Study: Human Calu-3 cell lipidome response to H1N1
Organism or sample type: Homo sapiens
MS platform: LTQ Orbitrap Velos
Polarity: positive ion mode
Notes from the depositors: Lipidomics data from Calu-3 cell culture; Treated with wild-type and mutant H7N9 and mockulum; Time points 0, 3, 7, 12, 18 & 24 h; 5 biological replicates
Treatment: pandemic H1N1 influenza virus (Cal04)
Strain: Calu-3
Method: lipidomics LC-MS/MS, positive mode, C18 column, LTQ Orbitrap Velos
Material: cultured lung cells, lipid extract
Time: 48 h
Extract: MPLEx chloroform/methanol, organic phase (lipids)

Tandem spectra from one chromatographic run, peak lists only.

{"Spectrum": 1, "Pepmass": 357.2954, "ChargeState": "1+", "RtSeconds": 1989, "peak_mz": [326.850, 317.855, 316.854, 298.844, 287.004, 267.964, 237.918, 227.922, 115.038], "height": [22, 4, 100, 4, 4, 33, 3, 13, 31]}

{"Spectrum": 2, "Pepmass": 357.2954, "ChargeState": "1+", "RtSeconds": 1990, "peak_mz": [340.883, 340.174, 339.247, 301.208, 279.956, 278.080, 244.996, 227.157, 132.925, 115.056], "height": [21, 41, 100, 30, 21, 33, 100, 58, 42, 36]}

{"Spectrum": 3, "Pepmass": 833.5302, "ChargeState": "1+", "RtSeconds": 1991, "peak_mz": [770.501, 759.469, 751.962, 746.469, 568.491, 552.334, 448.653, 219.171, 185.074, 184.070], "height": [12, 4, 4, 37, 4, 21, 6, 27, 12, 100]}

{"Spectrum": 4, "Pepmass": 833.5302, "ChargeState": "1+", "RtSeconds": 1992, "peak_mz": [816.642, 815.749, 770.589, 760.501, 746.592, 704.422, 686.477, 648.558, 552.408, 356.055], "height": [16, 17, 62, 39, 42, 100, 16, 27, 23, 16]}

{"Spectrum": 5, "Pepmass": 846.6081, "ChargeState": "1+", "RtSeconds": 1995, "peak_mz": [829.639, 828.506, 803.449, 790.462, 787.397, 783.545, 759.503, 661.627, 639.648, 564.230], "height": [11, 41, 3, 6, 4, 3, 16, 100, 3, 4]}

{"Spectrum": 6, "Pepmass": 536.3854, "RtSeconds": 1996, "peak_mz": [415.031, 344.972, 299.058, 281.047, 240.096, 221.082, 184.071, 181.023, 149.043, 104.106], "height": [31, 22, 85, 74, 39, 12, 39, 25, 52, 100]}

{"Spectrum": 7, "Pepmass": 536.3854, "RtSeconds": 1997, "peak_mz": [528.023, 520.129, 519.086, 504.123, 503.102, 281.133, 240.181, 181.012], "height": [2, 10, 100, 4, 34, 21, 2, 3]}

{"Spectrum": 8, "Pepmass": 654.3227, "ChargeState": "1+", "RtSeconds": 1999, "peak_mz": [637.339, 636.680, 627.206, 610.212, 598.395, 596.361, 593.585, 578.472, 569.126, 508.070], "height": [100, 16, 3, 4, 6, 4, 6, 4, 4, 4]}

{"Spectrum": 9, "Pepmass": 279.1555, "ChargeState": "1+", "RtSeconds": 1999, "peak_mz": [173.849, 155.841, 149.021, 143.091, 140.036, 132.825, 131.834], "height": [4, 5, 100, 5, 6, 4, 5]}

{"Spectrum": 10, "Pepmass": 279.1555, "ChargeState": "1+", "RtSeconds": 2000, "peak_mz": [261.954, 261.300, 243.261, 223.906, 193.102, 167.048, 149.041, 112.885], "height": [11, 19, 16, 6, 5, 100, 44, 3]}

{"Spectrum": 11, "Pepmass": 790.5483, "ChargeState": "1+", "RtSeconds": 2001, "peak_mz": [773.576, 772.494, 731.611, 705.343, 692.667, 607.290, 605.593, 598.171, 591.404, 184.014], "height": [15, 18, 19, 8, 5, 5, 100, 6, 12, 5]}

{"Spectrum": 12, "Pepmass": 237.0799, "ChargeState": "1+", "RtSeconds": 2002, "peak_mz": [237.081, 195.033, 152.987, 134.977, 116.967], "height": [3, 85, 3, 12, 100]}

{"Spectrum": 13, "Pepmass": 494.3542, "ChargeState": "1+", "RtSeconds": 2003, "peak_mz": [494.353, 476.343, 420.318, 340.353, 322.342, 155.008], "height": [19, 19, 12, 42, 100, 4]}

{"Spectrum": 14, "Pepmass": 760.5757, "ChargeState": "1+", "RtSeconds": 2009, "peak_mz": [743.584, 742.754, 617.505, 575.524, 505.177, 504.268, 485.364, 299.147, 281.038, 183.992], "height": [91, 18, 46, 12, 5, 5, 21, 15, 4, 100]}

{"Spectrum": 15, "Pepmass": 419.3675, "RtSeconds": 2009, "peak_mz": [167.089, 149.079, 149.021, 133.084, 131.069, 119.069, 117.068, 115.074, 101.058, 93.054], "height": [46, 79, 57, 48, 100, 20, 14, 28, 24, 22]}

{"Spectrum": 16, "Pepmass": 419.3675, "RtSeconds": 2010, "peak_mz": [401.308, 371.360, 327.264, 309.189, 293.180, 275.050, 167.014, 148.992, 131.046, 127.057], "height": [100, 12, 60, 30, 17, 59, 39, 52, 21, 30]}

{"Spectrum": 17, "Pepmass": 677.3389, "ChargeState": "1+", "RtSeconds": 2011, "peak_mz": [659.410, 632.901, 621.403, 619.465, 617.612, 583.891, 579.392, 573.279, 558.391, 508.784], "height": [90, 44, 42, 60, 100, 29, 30, 26, 25, 80]}

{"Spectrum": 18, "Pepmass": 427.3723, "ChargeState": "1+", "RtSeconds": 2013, "peak_mz": [371.140, 324.326, 318.851, 147.063, 129.053, 111.042, 109.100, 105.032, 101.058, 95.085], "height": [3, 3, 4, 5, 41, 100, 2, 3, 59, 2]}

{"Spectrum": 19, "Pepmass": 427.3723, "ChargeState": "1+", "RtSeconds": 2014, "peak_mz": [410.340, 409.349, 367.224, 287.155, 269.152, 141.158, 128.962, 111.091], "height": [4, 8, 4, 31, 100, 3, 14, 4]}

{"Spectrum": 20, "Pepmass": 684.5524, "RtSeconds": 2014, "peak_mz": [429.082, 359.023, 355.065, 341.013, 239.092, 225.040, 221.081, 177.110, 149.043, 133.084], "height": [46, 55, 49, 41, 11, 15, 28, 32, 14, 100]}

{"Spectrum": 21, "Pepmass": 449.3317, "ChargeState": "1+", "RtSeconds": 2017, "peak_mz": [449.336, 440.355, 431.284, 417.132, 407.093, 395.181, 390.885, 388.990, 363.783, 306.155], "height": [65, 7, 100, 8, 10, 7, 9, 10, 12, 7]}

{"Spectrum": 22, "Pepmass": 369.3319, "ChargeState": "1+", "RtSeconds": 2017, "peak_mz": [327.073, 324.322, 193.017, 161.130, 135.114, 123.115, 109.100, 106.085, 97.100, 95.084], "height": [100, 8, 2, 3, 2, 4, 5, 2, 3, 5]}

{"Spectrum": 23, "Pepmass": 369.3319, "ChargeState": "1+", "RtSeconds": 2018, "peak_mz": [352.308, 351.301, 339.308, 327.090, 313.244, 309.302, 285.332, 283.275, 267.266, 85.117], "height": [18, 71, 35, 100, 15, 15, 49, 18, 98, 83]}

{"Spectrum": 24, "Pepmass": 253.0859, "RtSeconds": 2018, "peak_mz": [239.916, 229.920, 211.028, 195.033, 193.000, 168.981, 150.953, 132.961, 116.966, 108.925], "height": [18, 56, 11, 31, 16, 100, 11, 17, 33, 36]}

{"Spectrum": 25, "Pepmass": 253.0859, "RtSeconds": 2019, "peak_mz": [236.233, 235.172, 217.218, 210.987, 207.218, 195.030, 193.040, 177.064, 174.986, 168.988], "height": [9, 93, 25, 60, 7, 100, 47, 6, 6, 4]}

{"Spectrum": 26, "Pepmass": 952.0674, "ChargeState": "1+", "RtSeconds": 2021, "peak_mz": [934.971, 933.966, 915.821, 894.502, 881.174, 866.854, 865.455, 669.461, 613.189, 595.373], "height": [100, 18, 5, 5, 6, 6, 9, 5, 42, 6]}

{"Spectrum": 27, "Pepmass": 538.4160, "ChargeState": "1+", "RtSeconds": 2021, "peak_mz": [538.414, 495.275, 477.265, 301.055, 184.071, 167.977, 149.043, 124.998, 124.936, 104.106], "height": [7, 5, 7, 3, 36, 14, 4, 9, 3, 100]}

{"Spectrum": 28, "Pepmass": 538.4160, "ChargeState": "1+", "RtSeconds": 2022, "peak_mz": [522.133, 521.129, 520.175, 505.186, 502.473, 479.500, 478.268, 477.363, 283.144, 281.046], "height": [13, 100, 18, 30, 5, 7, 8, 23, 13, 6]}

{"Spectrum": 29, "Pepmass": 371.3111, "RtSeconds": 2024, "peak_mz": [353.040, 329.003, 310.992, 268.946, 195.033, 147.063, 129.053, 116.966, 111.043, 101.058], "height": [4, 10, 9, 7, 100, 4, 17, 13, 15, 6]}

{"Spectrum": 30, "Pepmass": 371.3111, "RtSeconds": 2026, "peak_mz": [355.073, 353.249, 328.985, 259.728, 259.113, 241.117, 195.078, 146.980, 128.998, 111.028], "height": [11, 7, 10, 2, 100, 31, 2, 25, 26, 3]}
